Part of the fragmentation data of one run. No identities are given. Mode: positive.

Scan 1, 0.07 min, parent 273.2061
mass <- c(83.0494, 97.0650, 101.0600, 111.0443, 115.0756, 129.0548, 143.0706, 147.0654, 161.0813)
RelativeIntensity <- c(9, 7, 11, 75, 51, 38, 67, 9, 100)

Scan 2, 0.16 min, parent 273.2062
mass <- c(83.0494, 97.0650, 101.0600, 111.0443, 115.0756, 129.0548, 143.0706, 147.0656, 161.0812)
RelativeIntensity <- c(9, 8, 9, 70, 52, 37, 73, 8, 100)

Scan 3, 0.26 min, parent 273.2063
mass <- c(83.0495, 97.0651, 101.0599, 111.0443, 115.0756, 129.0548, 143.0706, 147.0651, 161.0812)
RelativeIntensity <- c(8, 7, 8, 64, 47, 38, 67, 7, 100)

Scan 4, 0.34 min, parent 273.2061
mass <- c(83.0496, 97.0650, 101.0599, 111.0443, 115.0756, 129.0548, 143.0705, 147.0651, 161.0811)
RelativeIntensity <- c(9, 6, 11, 73, 51, 36, 68, 6, 100)

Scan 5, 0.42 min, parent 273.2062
mass <- c(83.0494, 97.0651, 101.0598, 111.0443, 115.0756, 129.0548, 143.0706, 147.0654, 161.0812)
RelativeIntensity <- c(8, 7, 9, 72, 49, 33, 73, 6, 100)

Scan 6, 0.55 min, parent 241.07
mass <- c(84.9599, 142.0350, 158.0367, 159.0652, 163.0760, 166.9876, 176.0470, 176.9716, 181.0476, 181.0870, 194.9440, 194.9823, 212.9936, 217.9539, 217.9983, 218.9837, 235.9629, 241.0691)
RelativeIntensity <- c(7, 3, 14, 15, 3, 8, 16, 5, 44, 3, 3, 100, 6, 7, 21, 9, 7, 33)

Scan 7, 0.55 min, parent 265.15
mass <- c(190.9890, 200.9732, 218.9840, 241.9999)
RelativeIntensity <- c(10, 15, 100, 11)

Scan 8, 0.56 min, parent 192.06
mass <- c(82.0140, 86.9928, 100.0244, 105.0034, 110.0088, 118.0350, 119.0493, 128.0194, 146.0300, 151.0354)
RelativeIntensity <- c(3, 3, 13, 6, 11, 4, 7, 100, 17, 6)

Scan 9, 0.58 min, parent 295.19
mass <- c(90.9768, 158.9644, 226.9519, 295.1879)
RelativeIntensity <- c(100, 53, 12, 4)

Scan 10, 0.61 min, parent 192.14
mass <- c(80.9481, 100.0245, 100.0758, 110.0088, 119.0494, 128.0195, 146.0301, 192.1386)
RelativeIntensity <- c(3, 3, 6, 2, 100, 24, 5, 94)

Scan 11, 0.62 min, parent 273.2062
mass <- c(80.9482, 83.0495, 97.0053, 97.0651, 101.0600, 111.0444, 115.0757, 129.0550, 143.0707, 147.0656, 161.0813)
RelativeIntensity <- c(7, 8, 5, 9, 9, 71, 54, 37, 69, 7, 100)

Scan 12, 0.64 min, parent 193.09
mass <- c(75.0445, 87.0443, 89.0236, 97.0287, 99.0443, 103.0392, 113.0599, 119.0903, 120.0528, 121.0498, 131.0706, 161.1008, 193.0936)
RelativeIntensity <- c(21, 2, 24, 2, 7, 15, 3, 2, 3, 4, 100, 7, 2)

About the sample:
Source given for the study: environmental samples
Instrument: Q Exactive
Setting: coral reef, Moorea
Extract: solid-phase extraction (PPL)
Material: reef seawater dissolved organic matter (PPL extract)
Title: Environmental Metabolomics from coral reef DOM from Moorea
